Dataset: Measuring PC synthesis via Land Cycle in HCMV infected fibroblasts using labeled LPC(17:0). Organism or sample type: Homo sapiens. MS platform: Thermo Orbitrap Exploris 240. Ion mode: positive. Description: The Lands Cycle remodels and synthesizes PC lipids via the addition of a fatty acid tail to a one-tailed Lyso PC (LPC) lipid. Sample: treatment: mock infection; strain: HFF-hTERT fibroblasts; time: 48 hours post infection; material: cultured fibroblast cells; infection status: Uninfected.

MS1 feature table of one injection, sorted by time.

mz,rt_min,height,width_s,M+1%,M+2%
311.1794,4.39,2.3e5,17,30,-
273.0910,4.40,6.9e5,16,21,-
554.2880,4.40,6.1e5,17,34,7
572.3348,4.40,3.5e5,17,35,-
548.3348,4.40,1.2e5,16,-,-
553.2732,4.40,1.2e5,16,-,-
644.4946,4.40,1.1e5,12,-,-
808.7177,4.40,1.0e5,13,-,-
400.3422,4.40,7.2e4,18,-,-
688.5207,4.40,6.9e4,15,-,-
557.4454,4.40,6.3e4,13,-,-
296.2947,4.40,6.3e4,16,-,-
311.2945,4.40,6.3e4,18,-,-
532.2936,4.40,6.2e4,16,-,-
598.2515,4.41,1.2e5,15,32,-
570.3555,4.41,6.8e4,19,-,-
724.4397,4.42,9.4e4,17,-,-
321.2401,4.42,8.2e4,35,-,-
390.2722,4.42,6.4e4,14,-,-
228.2322,4.43,4.5e5,19,18,-
337.1563,4.43,1.0e5,11,-,-
552.2697,4.44,3.8e5,18,-,-
574.2518,4.44,2.3e5,17,30,-
549.4159,4.44,6.5e4,6,-,-
556.4419,4.46,1.2e5,13,-,-
808.2163,4.46,1.1e5,12,71,-
577.2732,4.46,8.6e4,16,-,-
556.7236,4.46,6.2e4,9,-,-
1598.3985,4.48,7.6e4,12,-,-
387.2895,4.48,6.2e4,19,42,-
346.3316,4.49,1.8e5,18,-,-
416.2951,4.49,1.1e5,16,-,-
550.2905,4.49,7.5e4,16,-,-
573.3582,4.49,6.7e4,9,-,-
528.3088,4.50,2.1e5,17,33,-
556.2213,4.50,7.8e4,10,36,-
512.4157,4.51,1.1e5,13,-,-
1599.4020,4.51,7.4e4,14,-,-
316.1777,4.52,3.9e5,14,-,-
402.3943,4.52,1.6e5,15,-,-
468.3895,4.52,1.0e5,11,33,-
424.3633,4.52,7.5e4,16,-,-
896.4639,4.53,2.5e5,9,57,17
696.4449,4.53,2.4e5,15,47,-
580.3610,4.53,1.8e5,15,30,-
667.3069,4.53,1.2e5,13,46,-
706.4524,4.53,9.6e4,8,-,-
285.2424,4.54,2.6e5,11,-,-
519.3250,4.55,7.1e4,14,-,-
1364.3357,4.57,4.6e5,18,-,-
363.3107,4.57,6.5e4,12,-,-
343.2116,4.58,1.9e5,9,-,-
598.3505,4.58,1.1e5,13,-,-
1368.2885,4.59,3.2e5,15,50,16
518.3218,4.59,2.4e5,15,-,-
595.3801,4.59,1.0e5,10,-,-
578.2856,4.59,9.8e4,13,-,-
833.2054,4.60,2.7e5,11,56,20
251.0468,4.60,1.1e5,10,-,-
363.2895,4.60,9.5e4,13,-,-
426.3577,4.60,6.9e4,13,-,-
286.2458,4.60,6.4e4,11,-,-
524.3347,4.61,6.1e5,13,29,-
828.2498,4.61,5.0e5,11,48,-
649.4271,4.61,4.6e5,16,-,-
609.3959,4.61,3.3e5,15,21,-
556.3035,4.61,3.0e5,13,40,-
339.2893,4.61,3.0e5,14,-,-
325.2349,4.61,2.9e5,13,-,-
546.3555,4.61,2.7e5,15,32,-
1365.3386,4.61,1.9e5,18,-,-
336.3262,4.61,1.7e5,11,-,-
267.0838,4.61,1.1e5,15,-,-
730.5676,4.61,9.7e4,10,63,-
616.4631,4.61,8.9e4,11,-,-
572.4367,4.61,7.1e4,29,-,-
607.3799,4.61,7.1e4,18,-,-
1367.2850,4.62,4.1e5,17,-,-
524.2725,4.62,1.6e5,16,-,-
454.2929,4.62,1.6e5,13,-,-
444.3320,4.62,1.4e5,12,29,-
656.4135,4.62,1.1e5,14,-,-
578.4367,4.62,9.9e4,9,59,-
905.2405,4.62,9.3e4,9,62,-
600.2672,4.62,8.9e4,8,-,-
281.2475,4.62,6.8e4,18,-,-
996.6037,4.62,6.2e4,18,57,-
1556.3778,4.63,1.8e5,13,39,-
365.1935,4.63,1.7e5,10,-,-
559.1734,4.63,9.2e4,8,-,-
545.3411,4.63,8.0e4,19,-,-
225.0368,4.64,6.4e5,11,12,-
504.3086,4.64,3.2e5,13,-,-
594.3767,4.64,3.0e5,15,-,-
212.0290,4.64,2.1e5,11,-,-
606.3766,4.64,1.7e5,17,-,-
570.4576,4.64,1.3e5,14,-,-
904.2370,4.64,1.2e5,6,88,-
476.2749,4.64,1.2e5,11,-,-
223.0576,4.64,1.1e5,11,-,-
415.2843,4.64,9.6e4,11,-,-
830.2566,4.64,8.0e4,11,-,-
340.2928,4.64,7.4e4,11,-,-
702.5364,4.64,6.5e4,27,-,-
253.0681,4.66,3.4e5,11,15,-
240.0604,4.66,3.2e5,11,-,-
239.0524,4.66,2.2e5,11,-,-
438.3789,4.66,2.0e5,21,33,-
254.0762,4.66,1.9e5,11,23,-
394.3529,4.66,1.4e5,10,-,-
482.4052,4.66,1.3e5,21,-,-
275.2580,4.66,1.3e5,11,-,-
319.2843,4.66,1.2e5,11,-,-
359.3713,4.66,1.1e5,13,-,-
344.2149,4.66,6.3e4,9,-,-
584.3276,4.67,1.3e5,11,-,-
623.3167,4.68,2.7e5,10,-,-
621.3956,4.68,1.3e5,13,-,-
215.0327,4.68,9.8e4,11,-,-
377.3262,4.68,8.7e4,15,-,-
505.3119,4.68,8.3e4,15,-,-
271.1060,4.69,6.7e5,12,-,-
358.3680,4.69,5.0e5,12,-,-
291.0814,4.69,4.4e5,13,-,-
502.2906,4.69,3.5e5,15,-,-
544.3375,4.69,2.4e5,18,-,-
243.0639,4.69,2.4e5,12,22,-
601.3347,4.69,2.0e5,11,33,-
482.2877,4.69,8.5e4,13,-,-
658.5100,4.69,7.9e4,16,-,-
531.2718,4.69,7.1e4,9,-,-
630.4786,4.69,7.0e4,13,-,-
480.3085,4.70,6.1e5,15,24,-
1554.3718,4.70,4.4e5,12,87,-
583.3241,4.70,4.2e5,10,-,-
623.4115,4.70,1.9e5,13,-,-
524.3607,4.70,1.9e5,19,-,-
1212.3339,4.70,1.3e5,14,-,-
1560.3316,4.70,1.1e5,9,-,-
882.2244,4.70,8.5e4,8,113,-
864.5259,4.70,8.1e4,9,-,-
820.4992,4.70,6.2e4,13,-,-
607.4577,4.71,1.3e5,6,51,-
1025.2471,4.71,1.1e5,9,69,-
1022.2993,4.71,8.4e4,6,-,-
1020.2920,4.72,3.5e5,8,-,-
620.3921,4.72,3.4e5,13,-,-
341.3050,4.72,1.3e5,12,-,-
624.3202,4.72,1.2e5,9,-,-
614.4837,4.72,1.2e5,9,-,-
211.0576,4.72,7.6e4,11,-,-
1000.7606,4.72,6.9e4,5,-,-
484.3842,4.72,6.2e4,31,-,-
226.0447,4.73,2.8e5,11,-,-
303.2319,4.73,2.3e5,9,30,-
446.1444,4.73,1.6e5,3,-,-
1559.3276,4.73,1.3e5,11,-,-
314.3417,4.73,1.2e5,11,-,-
645.2988,4.73,1.2e5,10,-,-
371.1014,4.73,1.0e5,17,-,-
698.4388,4.73,7.6e4,9,43,-
752.4707,4.73,6.4e4,4,-,-
674.4395,4.74,2.4e5,12,44,-
574.3500,4.74,1.6e5,11,50,-
530.3237,4.74,1.3e5,9,-,-
1746.4165,4.74,1.0e5,9,92,95
624.3875,4.74,6.6e4,5,-,-
550.3504,4.75,7.8e5,11,33,5
508.3034,4.75,7.3e5,9,23,5
634.4078,4.75,7.0e5,11,36,-
636.4239,4.75,6.0e5,15,34,7
622.4080,4.75,5.0e5,30,-,-
532.3035,4.75,3.9e5,10,27,-
367.2843,4.75,3.8e5,9,24,-
1021.2954,4.75,2.2e5,7,-,-
788.6096,4.75,1.7e5,6,51,-
684.4449,4.75,1.4e5,5,-,-
352.3210,4.75,1.4e5,9,-,-
312.3624,4.75,1.2e5,9,-,-
652.4184,4.75,1.1e5,11,-,-
576.2674,4.75,1.0e5,10,-,-
1213.3372,4.75,9.4e4,15,59,-
292.0848,4.75,8.9e4,12,-,-
586.4524,4.75,8.7e4,16,-,-
555.2893,4.75,8.1e4,6,-,-
493.4082,4.75,7.4e4,13,-,-
578.3452,4.75,7.2e4,6,-,-
498.4000,4.75,7.0e4,24,-,-
722.4607,4.75,6.7e4,9,-,-
527.4344,4.75,6.3e4,7,-,-
776.4733,4.75,6.3e4,8,-,-
242.2479,4.76,9.3e4,11,-,-
682.4292,4.76,7.1e4,15,-,-
530.2856,4.77,3.6e5,10,-,-
355.0699,4.77,1.9e5,13,25,22
289.2526,4.77,8.8e4,11,-,-
325.1587,4.77,7.6e4,10,-,-
526.4312,4.78,1.0e5,33,-,-
552.2675,4.79,2.1e5,9,-,-
253.1045,4.79,1.1e5,13,-,-
